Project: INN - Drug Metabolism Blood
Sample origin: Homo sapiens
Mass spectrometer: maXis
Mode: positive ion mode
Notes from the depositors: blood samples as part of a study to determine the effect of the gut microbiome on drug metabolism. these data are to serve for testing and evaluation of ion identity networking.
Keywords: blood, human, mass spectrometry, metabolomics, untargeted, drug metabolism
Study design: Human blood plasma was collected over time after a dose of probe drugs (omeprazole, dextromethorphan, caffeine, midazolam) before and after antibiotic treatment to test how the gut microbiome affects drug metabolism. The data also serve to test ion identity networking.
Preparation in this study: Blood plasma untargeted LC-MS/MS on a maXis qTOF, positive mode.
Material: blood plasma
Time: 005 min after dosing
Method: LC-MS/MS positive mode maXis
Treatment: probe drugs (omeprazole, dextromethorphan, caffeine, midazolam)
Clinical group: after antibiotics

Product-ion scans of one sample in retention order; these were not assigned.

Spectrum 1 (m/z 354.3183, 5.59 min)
75.0259:88 77.0051:173 90.0531:81 95.0168:69 101.0400:69 127.0967:108 129.0672:58 131.0879:129 135.0828:55 145.1087:77 147.0705:69 153.1613:51 184.0691:91 186.1395:57 208.1115:82 210.2337:84 225.2542:51 262.2560:76 283.2455:79 295.2706:62 313.2973:275 314.3008:84 331.3035:999 332.3111:330 349.2911:55 351.8262:57 352.3440:69 354.3232:721

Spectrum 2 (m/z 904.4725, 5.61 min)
163.9886:60 257.9599:74 295.9782:70 305.9823:515 306.9897:114 307.9846:99 384.0247:69 407.2362:65 475.2306:65 526.3413:81 535.3748:54 562.2847:58 603.2617:56 608.5958:52 623.2337:61 625.8845:81 639.1784:54 651.5889:52 679.0598:61 691.3724:56 737.2848:58 740.4429:56 743.4554:52 788.5317:52 801.7164:54 868.5159:105 901.5409:58 904.4794:999

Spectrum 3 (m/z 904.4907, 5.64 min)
121.9551:73 140.0791:83 184.0781:62 247.9135:62 272.0549:117 285.0634:65 289.9812:67 295.9761:65 305.9812:880 306.9843:160 307.9826:60 313.2674:65 507.0947:69 529.1392:73 587.5463:60 602.2536:112 604.2594:71 627.5499:77 689.2912:75 744.4717:77 752.5726:65 789.3902:67 809.4099:92 834.6499:87 866.5323:119 887.5236:96 902.4864:169 904.4781:999

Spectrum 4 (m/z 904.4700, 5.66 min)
115.9592:72 247.2095:74 305.9354:97 305.9817:999 306.9780:134 325.0031:74 327.9636:97 386.7622:83 444.2759:90 485.9550:86 497.0602:114 502.3509:74 506.3606:155 527.3505:158 531.4312:79 558.6612:79 562.9927:88 599.5007:116 602.2777:141 609.2050:79 619.4580:109 621.4873:74 697.1448:76 852.1245:79 890.9846:74 898.3975:76 902.4691:107 904.4804:885

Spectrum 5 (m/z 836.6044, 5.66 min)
82.0154:28 184.0748:999 185.0796:27 314.7754:28 394.1736:23 423.0453:26 479.3505:26 494.9544:29 523.2599:24 620.4605:25 627.5464:33 629.6221:27 649.5170:57 650.5295:86 651.5544:26 652.5373:28 653.5318:23 691.2980:27 750.0424:28 773.1721:28 773.4883:38 774.5231:45 775.5036:45 800.0051:23 832.5786:167 833.5970:136 834.6012:137 836.6155:193

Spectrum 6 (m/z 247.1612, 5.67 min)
107.0869:56 107.9649:42 117.9578:42 124.0656:52 124.0875:999 125.0944:79 143.9950:36 148.0932:53 189.1168:102 194.1356:77 194.8677:34 206.1412:76 212.1449:63 230.1363:76 232.8584:36 232.8924:31

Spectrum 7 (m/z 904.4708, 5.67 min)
179.1460:95 184.0728:92 185.0704:121 190.1691:108 204.1347:105 228.8920:98 277.9615:92 283.9990:108 286.0247:157 295.9813:141 305.9834:999 306.9809:242 307.9893:102 349.2326:92 459.2576:92 481.4130:138 505.3510:111 526.3285:128 561.2128:95 605.1560:131 659.5089:108 680.2987:98 779.9361:115 802.5345:108 832.5805:98 868.5081:95 901.7145:95 904.4676:907

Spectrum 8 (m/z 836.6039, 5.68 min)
81.0709:30 86.0948:32 146.9864:26 166.0637:39 184.0761:999 185.0754:93 200.0932:27 496.2325:26 504.3404:25 524.2669:33 526.3212:39 573.2752:26 625.4972:28 627.5427:34 649.5186:45 650.5194:63 730.9774:29 758.6219:27 772.9982:28 773.5099:53 773.5646:28 774.5092:74 774.7281:30 776.6033:34 832.5881:339 833.5844:303 834.5845:310 836.6119:277

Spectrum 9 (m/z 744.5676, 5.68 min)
95.0849:62 158.9682:60 165.1268:58 184.0754:999 185.0749:101 190.1714:67 216.1446:50 269.1081:64 310.8423:50 334.7826:48 342.7754:60 378.1359:60 410.7689:74 411.2720:62 421.2795:51 436.7147:55 482.7696:50 541.3525:90 545.5485:55 584.5902:60 603.5403:957 604.4619:57 604.5347:377 619.1884:51 657.5245:48 700.9501:64 742.4222:50 744.5576:202

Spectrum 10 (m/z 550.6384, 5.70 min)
123.0656:749 196.8624:431 208.0779:454 227.0388:681 233.2215:568 257.0376:500 295.0393:999 320.2292:931 323.1505:545 358.0057:431 382.7419:545 405.0282:613 419.2719:726 428.7282:454 433.3542:477 452.2799:636 473.4033:931 485.6971:590 488.2936:545 488.3206:749 501.0716:545 502.0254:590 511.3687:749 526.9047:500 533.4177:726 533.4554:636 547.4292:636 548.4406:545

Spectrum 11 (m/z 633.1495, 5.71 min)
83.0145:36 105.0341:52 194.0034:31 210.0287:39 220.0571:32 223.0641:84 224.0577:31 235.0930:34 265.0215:57 267.9993:47 281.0549:52 282.0510:35 298.1013:34 299.0640:49 355.0668:81 356.0744:79 357.0630:153 371.1080:44 372.0994:51 373.1024:138 375.0787:40 375.1023:71 414.7099:38 434.7431:50 444.1646:35 478.3356:40 629.9980:51 633.1458:999

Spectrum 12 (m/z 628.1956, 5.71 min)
154.0553:123 185.0066:76 223.0677:628 224.0652:120 225.0455:194 228.9510:76 267.9310:80 268.0011:123 281.0490:165 285.0108:163 286.0122:78 297.0875:182 298.0848:99 299.0656:328 300.0661:76 355.0694:999 356.0679:317 357.0739:168 358.0688:76 359.0287:217 371.1006:940 372.1058:354 373.0936:217 429.0896:430 445.1239:359 453.3368:80 564.3882:87 625.4495:83

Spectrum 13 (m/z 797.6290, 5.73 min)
184.0345:29 184.0755:999 184.8904:27 205.0128:24 296.2366:44 313.2654:27 405.9451:28 429.1660:26 431.0818:35 439.2048:34 459.9088:31 491.3604:34 519.3080:31 526.3070:30 564.6586:29 600.5280:25 636.5847:26 653.5652:56 654.5563:41 693.1663:36 730.0096:41 739.0126:44 773.5020:25 782.5569:64 783.5652:27 794.1568:24 794.6072:121 795.5982:105

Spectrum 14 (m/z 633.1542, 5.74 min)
187.1569:66 223.0705:59 282.0533:94 297.0855:59 300.0821:59 301.0591:68 305.2458:72 321.3225:70 323.1108:168 329.2473:115 332.1124:96 344.1132:68 353.2508:55 353.2786:60 371.0963:62 372.0806:55 372.1069:88 373.1061:111 381.2981:72 387.9019:57 449.1383:62 519.2540:64 570.0568:59 575.3753:72 601.1401:59 630.4485:107 630.5135:62 633.1475:999

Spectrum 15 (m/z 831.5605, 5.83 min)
86.0957:144 104.1118:49 142.9452:66 146.9840:149 184.0747:999 185.0762:64 247.1717:45 279.8140:53 341.3074:73 454.3307:56 502.3511:46 502.6921:48 506.3665:67 515.7148:45 516.2822:46 550.4717:60 625.5198:85 647.4980:239 648.5000:137 649.5237:202 650.5251:56 769.5443:45 771.4963:164 772.4993:86 773.4998:66 774.5212:93 828.5704:78 829.5579:68

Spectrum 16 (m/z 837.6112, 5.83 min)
86.0943:15 166.0610:23 184.0747:999 184.8916:20 185.0792:15 268.1207:22 279.2732:15 284.8179:19 305.9829:15 450.3099:15 517.2700:15 522.3530:19 546.6530:15 572.2524:26 629.5362:26 650.5302:26 651.5320:26 687.6221:15 774.4977:18 775.5347:18 776.5857:29 781.6469:20 791.9844:25 833.5786:65 834.2299:16 834.5982:252 835.6021:168 837.6236:104

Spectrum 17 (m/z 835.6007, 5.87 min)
86.0994:37 146.9834:37 184.0753:999 241.1059:19 342.3085:31 395.3133:19 478.3108:20 489.2628:23 552.2787:28 648.5174:36 649.5215:99 650.5219:57 651.5216:45 669.6268:35 772.4981:20 773.5038:71 773.5486:28 774.5181:35 775.5112:40 778.5814:28 779.5060:19 819.2018:24 831.5707:103 832.5836:295 833.5825:134 833.6437:73 833.7012:31 835.6032:140

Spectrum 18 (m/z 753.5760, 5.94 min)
86.0976:11 131.0845:19 135.1168:27 146.9797:35 149.1335:17 167.1051:12 184.0750:999 185.0759:19 203.1781:13 286.2269:10 294.3163:24 307.3105:11 348.3757:11 361.2743:213 362.2769:96 389.3099:14 392.2932:75 393.2889:26 453.4069:10 466.3390:14 611.5413:82 614.5629:19 695.4583:19 753.5663:30

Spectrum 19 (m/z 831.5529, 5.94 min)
86.0904:42 146.9823:203 184.0754:999 380.8401:41 437.1969:54 478.3362:62 525.4818:50 525.5319:48 625.5294:57 626.5238:46 627.5388:87 647.5028:242 648.5074:175 649.5093:202 650.5236:126 651.5231:49 652.5229:58 771.4926:337 772.4982:159 773.5107:136 773.5778:77 774.4923:103 774.5654:41 775.5255:105 777.6177:43 782.6094:42 828.4523:60 828.5623:57

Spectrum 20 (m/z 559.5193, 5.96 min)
80.9476:73 90.0924:46 117.0277:50 177.1109:61 184.0737:59 191.8531:73 238.0531:69 242.8484:63 280.7975:34 315.2737:46 317.2552:84 342.7819:69 427.9222:46 503.4244:67 511.4459:59 511.6923:61 515.4398:46 538.4747:48 559.5174:999

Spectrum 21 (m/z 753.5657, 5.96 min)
119.0876:15 135.1200:15 149.1316:17 166.0653:15 171.1231:17 184.0747:999 185.0792:29 187.1446:14 203.1825:29 294.3193:16 307.3007:31 330.2783:16 361.2744:311 362.2792:109 363.2862:28 387.2969:15 392.2925:131 393.3025:15 394.2936:19 484.2924:17 496.3422:18 571.4713:47 611.5432:91 612.5413:41 695.4635:18 709.3780:24 710.3917:15 711.4133:15

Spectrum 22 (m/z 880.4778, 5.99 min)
104.1089:104 146.9791:114 184.0753:104 228.9036:88 261.2298:111 277.9667:183 281.9853:91 284.8127:104 287.9870:91 305.9834:532 306.9859:398 381.3008:85 399.6941:91 480.9011:144 526.2705:163 526.3392:131 558.2637:91 626.2363:137 701.1899:114 724.6750:88 728.5392:91 753.4386:98 786.5143:150 804.5519:157 824.5564:104 825.1118:91 878.4871:118 880.4669:999

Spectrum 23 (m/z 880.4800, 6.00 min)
146.9822:100 182.0600:95 184.0773:195 206.0665:92 240.9413:85 246.9096:70 303.9895:107 305.9839:999 346.0245:72 352.8216:82 420.7755:120 486.1173:105 533.0043:70 549.1747:75 551.1855:67 552.7554:107 605.4999:67 625.8984:77 741.3711:82 752.4565:110 759.1710:82 809.5631:67 823.8419:70 874.4482:67 876.6301:75 877.4777:90 878.8043:92 880.4800:624

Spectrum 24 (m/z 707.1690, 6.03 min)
184.0754:481 223.0682:67 266.9998:25 285.0055:26 297.0863:27 299.0800:35 301.0560:28 334.1419:29 356.0763:53 357.0731:51 358.0623:27 369.8235:25 370.3413:27 371.1027:89 372.1067:91 373.0970:73 430.0879:53 431.0823:47 445.1231:27 446.1299:101 447.1117:51 450.0898:31 505.1420:27 607.3966:26 663.4480:37 704.5278:25 705.5816:67 707.1671:999

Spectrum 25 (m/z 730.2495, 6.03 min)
89.0609:16 184.0428:18 184.0748:999 184.1110:12 184.1508:13 185.0727:34 272.0590:12 324.8849:12 364.2787:12 365.0407:11 390.3821:14 391.2166:12 403.1874:15 527.7279:12 544.6484:13 546.6377:11 547.8748:13 586.5216:11 587.5343:12 588.5395:13 594.7779:13 606.5198:12 668.5201:15 685.4299:35 686.4362:16 687.6149:14 726.5673:12 728.5150:14

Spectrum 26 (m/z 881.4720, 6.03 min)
184.0714:147 275.9722:112 289.9890:79 297.0783:79 305.9448:76 305.9822:999 307.9823:88 308.9752:106 321.9880:138 326.8930:79 365.7990:94 468.9034:88 478.3333:79 486.1405:97 491.8580:85 496.2325:118 531.1265:100 603.5339:82 626.2416:85 664.8989:79 809.5878:94 819.3137:88 837.8073:153 849.5671:97 864.5132:115 877.6722:91 878.6740:91 879.5472:165

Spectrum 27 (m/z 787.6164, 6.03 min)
125.0006:29 184.0744:999 185.0777:95 186.0825:11 783.5790:107 784.5753:149 785.5896:51 785.6707:13

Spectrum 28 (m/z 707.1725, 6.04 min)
112.1435:25 151.0001:39 184.0731:518 185.0813:85 189.0198:25 198.0188:27 201.9582:31 298.0860:27 299.0654:63 324.8014:27 340.2927:27 355.0333:25 355.0729:79 356.0723:43 357.0664:90 371.1008:78 372.0973:55 373.0963:113 374.1042:45 431.0950:89 447.1267:44 448.1224:30 550.7295:31 663.4371:55 694.5955:31 703.5741:99 705.5894:89 707.1710:999

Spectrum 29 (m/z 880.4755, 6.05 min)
137.0590:67 202.8786:48 206.8983:50 255.1602:48 284.0055:45 290.9841:47 304.9833:59 305.9818:999 382.0151:59 447.7161:47 459.2472:54 495.2803:76 523.6633:52 549.4738:50 559.5172:64 571.4517:50 576.5221:95 586.2514:59 605.5202:60 626.5319:93 701.5631:55 721.4933:73 777.9124:69 808.5844:60 834.1832:50 863.3066:48 878.4747:59 880.4700:538

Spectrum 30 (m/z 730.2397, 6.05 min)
175.1541:15 184.0760:999 185.0775:53 231.0652:20 261.2726:15 295.0991:16 310.8518:16 320.2570:19 381.2980:16 390.2742:15 419.1214:21 429.3607:16 440.9071:18 496.3372:20 541.7057:23 557.2484:18 559.5373:26 649.5330:28 662.8509:15 670.4592:25 686.4468:24 687.4399:25 727.1442:19 727.4080:16 727.4672:31 727.5395:41 728.5281:50 730.2484:16

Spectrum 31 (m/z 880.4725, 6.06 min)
84.0093:82 184.0734:73 190.9033:82 268.0114:78 273.9027:92 286.9488:92 292.8670:85 305.9816:999 306.9808:263 323.0639:92 342.7884:73 352.8248:75 363.9432:99 368.8313:75 379.2985:78 427.9255:103 515.1854:73 526.3616:73 534.1980:75 559.5135:85 734.2655:71 760.5181:118 808.5815:71 822.7670:99 834.4687:71 862.5124:89 878.4793:139 880.4832:884

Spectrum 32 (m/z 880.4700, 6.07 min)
163.0638:101 184.0724:106 190.8996:86 263.9155:98 277.9784:89 282.0076:77 288.9793:86 305.9835:999 306.9783:230 378.9772:67 409.0345:98 415.7342:96 465.2346:67 478.3359:70 502.3262:70 545.4846:67 624.2482:70 647.5602:67 780.5492:122 783.5389:70 794.5068:77 808.5790:72 809.5708:91 842.4970:94 877.6041:77 878.2059:72 878.4637:103 880.4724:634

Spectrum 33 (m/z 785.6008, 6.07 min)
125.0032:10 146.9816:22 184.0749:999 185.0781:66 186.0822:18 598.4951:11 722.4883:15 723.4980:17 781.5532:34 782.5701:249 783.5715:133 785.5947:32

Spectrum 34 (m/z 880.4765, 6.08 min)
146.9800:77 185.0828:61 196.0810:69 234.0407:47 245.0821:65 260.9384:47 297.2459:88 305.9805:788 306.9779:159 362.2399:49 406.2939:54 476.4328:49 478.9927:49 523.2345:64 535.0607:64 577.5000:51 612.4708:57 615.5770:64 703.9867:57 709.3751:52 781.5878:49 808.5953:80 864.4515:51 877.5054:49 877.5809:84 877.6257:51 878.4870:75 880.4713:999

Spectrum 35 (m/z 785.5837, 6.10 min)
124.9986:14 146.9846:20 184.0749:999 185.0771:70 186.0790:16 598.4879:15 599.5032:15 722.4868:15 723.4816:23 781.5631:59 782.5708:266 783.5726:118 785.5898:47

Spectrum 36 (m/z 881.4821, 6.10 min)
86.0955:86 185.1367:101 190.9035:86 263.0882:71 289.9864:69 303.9838:93 305.9820:999 306.9836:290 307.9816:145 343.7765:74 354.7438:71 380.9227:81 381.1948:86 381.3112:76 404.7505:89 466.6821:89 467.1772:106 494.3541:91 495.2784:96 498.3293:89 526.1754:123 545.7003:71 562.2884:98 588.2335:74 797.5121:89 837.0589:93 879.7056:81 881.4882:433

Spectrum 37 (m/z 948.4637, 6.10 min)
146.9834:76 184.0756:126 257.1377:112 293.8801:86 357.9225:79 396.9104:117 448.7473:72 465.2312:83 526.3398:74 551.7543:69 600.5115:79 621.4676:76 630.5212:72 721.4949:253 723.4843:79 740.5148:76 744.9883:79 765.3002:124 780.5480:999 781.5462:679 782.5737:212 783.5652:231 783.6643:81 804.5648:212 805.5606:79 808.5849:79 908.4960:74 948.4559:102

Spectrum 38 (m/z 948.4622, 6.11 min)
146.9848:134 184.0734:224 351.2499:80 358.9002:94 440.8737:72 522.3113:72 576.5052:132 577.5156:114 597.4856:144 598.4900:157 600.4896:72 626.5240:87 721.4822:231 722.4727:169 724.4968:80 726.3804:80 780.5529:999 781.3406:87 781.5605:385 782.5662:355 782.6485:77 783.5591:152 784.5759:129 804.5572:92 830.5680:104 880.8093:109 901.9609:77 919.0168:87

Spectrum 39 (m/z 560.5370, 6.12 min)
82.9457:523 107.9698:618 168.9066:317 173.0799:698 314.0872:254 319.0627:349 327.3371:603 342.7742:365 352.8015:396 358.7632:618 361.9170:365 389.7770:254 446.7135:349 462.3713:285 481.2828:285 521.1230:682 539.9025:666 541.2470:539 545.4761:999 551.9346:301 557.4312:571 557.9357:317

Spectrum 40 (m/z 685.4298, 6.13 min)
223.8739:69 226.9475:146 242.8441:69 304.9166:83 316.1942:96 317.2081:304 342.8157:83 355.0592:93 367.3034:56 378.8186:73 390.8089:86 430.0773:56 435.1641:99 457.0803:86 474.2636:79 495.6905:89 584.9742:63 628.4280:66 641.4329:73 647.0150:53 677.6022:86 682.6579:79 683.4297:66 685.4326:999

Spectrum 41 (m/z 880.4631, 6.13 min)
80.9455:62 184.0787:55 185.0849:82 206.0466:68 226.9528:70 255.1248:53 256.9485:50 267.7285:57 276.1579:52 284.8249:72 289.1629:65 305.9810:999 306.9719:58 307.9885:80 465.1296:57 553.0500:60 560.5103:55 596.4907:68 742.0045:87 792.3580:57 794.5234:95 799.3657:55 803.4226:57 806.9659:55 876.5605:77 877.5639:67 878.4769:200 880.4746:792

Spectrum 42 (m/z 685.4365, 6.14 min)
164.9245:46 184.8891:53 190.9081:190 235.0173:60 267.1114:53 274.0620:49 297.1816:62 302.8286:57 347.1845:55 385.9584:66 450.9885:49 506.9658:51 512.9834:88 515.0300:55 519.0103:88 519.7192:55 520.4010:77 523.6389:51 544.9308:53 559.5135:62 569.3301:66 597.4984:57 646.9971:88 664.8925:44 682.4597:49 683.3046:66 683.4192:60 685.4457:999

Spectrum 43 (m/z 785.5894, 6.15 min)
86.0962:11 125.0001:11 146.9826:16 184.0749:999 185.0784:42 186.0764:12 502.3221:11 599.4973:30 722.4871:33 723.4905:30 781.5562:62 782.5697:222 783.5732:129 785.5912:56

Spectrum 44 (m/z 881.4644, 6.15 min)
121.1035:64 184.0776:79 239.0950:66 268.0035:60 294.1044:68 299.2559:62 303.9941:106 305.9828:999 306.9522:66 306.9811:360 307.9857:134 356.0044:60 407.2480:77 441.2319:68 445.2650:87 454.0740:70 502.3470:89 505.3699:75 571.4799:79 575.5092:153 595.2482:92 662.1998:62 663.4370:64 719.4528:64 764.5707:64 827.0831:62 879.5516:85 881.4719:386

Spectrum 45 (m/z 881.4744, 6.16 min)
265.9904:86 303.9926:65 305.9846:999 306.0227:53 306.9927:153 314.9537:51 339.2811:74 403.7517:51 478.3315:72 502.3219:131 519.3308:59 526.3527:84 553.6510:82 566.1937:63 576.5062:63 598.7019:49 602.2532:63 625.2594:113 649.1688:53 724.4562:67 791.1298:51 802.9735:53 824.6208:55 878.3405:53 878.4838:84 879.2313:59 879.4828:113 881.4707:401

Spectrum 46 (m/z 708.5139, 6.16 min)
184.0750:999 190.9059:156 264.8395:82 288.0817:128 312.0374:98 332.8330:107 369.3220:89 372.8246:104 383.1497:82 406.1103:76 440.1982:82 506.6840:95 551.3367:287 552.3337:140 607.3876:220 608.3907:156 625.8122:107 646.5805:107 659.3843:171 663.3511:86 663.3931:82 663.4489:266 664.3292:92 664.4744:192 665.4625:82 705.5771:82 706.5410:217 708.5071:269

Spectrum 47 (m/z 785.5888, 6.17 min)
86.0958:11 125.0014:12 146.9819:26 184.0745:999 185.0771:67 186.0786:15 598.4897:19 599.4970:24 722.4724:15 723.4917:29 724.5015:12 781.5502:83 782.5651:354 783.5703:178 785.5834:87

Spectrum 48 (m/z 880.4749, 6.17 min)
184.0724:100 217.0716:91 246.9149:86 268.0064:154 303.9811:103 305.9839:953 306.9810:146 307.9819:83 323.0280:97 353.1637:86 380.9925:83 385.2636:94 436.2943:83 453.0836:86 459.2428:100 472.7454:80 509.1201:108 595.4426:83 596.4883:80 625.2262:91 762.7372:100 841.4890:128 842.5032:94 859.6006:83 876.7076:86 878.4835:111 878.6155:120 880.4739:999

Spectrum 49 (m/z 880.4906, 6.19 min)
146.9843:97 184.0729:377 191.8988:93 217.1024:118 272.1213:145 283.9966:93 289.9897:114 305.9799:999 306.0301:100 306.9799:415 307.9806:180 402.9124:111 502.3643:100 524.2330:111 541.1603:97 621.4910:124 659.8416:97 714.9033:111 734.6406:97 755.4988:97 758.5671:114 780.5513:159 781.7149:97 783.5735:124 834.0870:100 837.9814:124 876.5876:111 878.4794:176

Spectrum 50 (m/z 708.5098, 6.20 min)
184.0757:581 187.0815:98 227.9620:85 239.0919:74 315.1947:67 343.9982:69 369.8153:94 381.2980:72 383.1448:152 439.2065:170 457.7269:72 495.2675:487 496.2612:74 496.3253:96 551.2680:78 551.3287:402 552.3295:127 553.7717:83 560.9823:74 585.2855:72 607.3861:581 608.3892:110 663.4541:999 664.4572:490 665.4521:141 705.4913:98 706.5454:92 708.5172:380

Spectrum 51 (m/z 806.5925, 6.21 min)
146.9859:22 184.0741:999 185.0775:55 599.5034:16 621.4877:19 623.5001:26 745.4879:19 747.4948:42 781.5393:12 804.5460:47
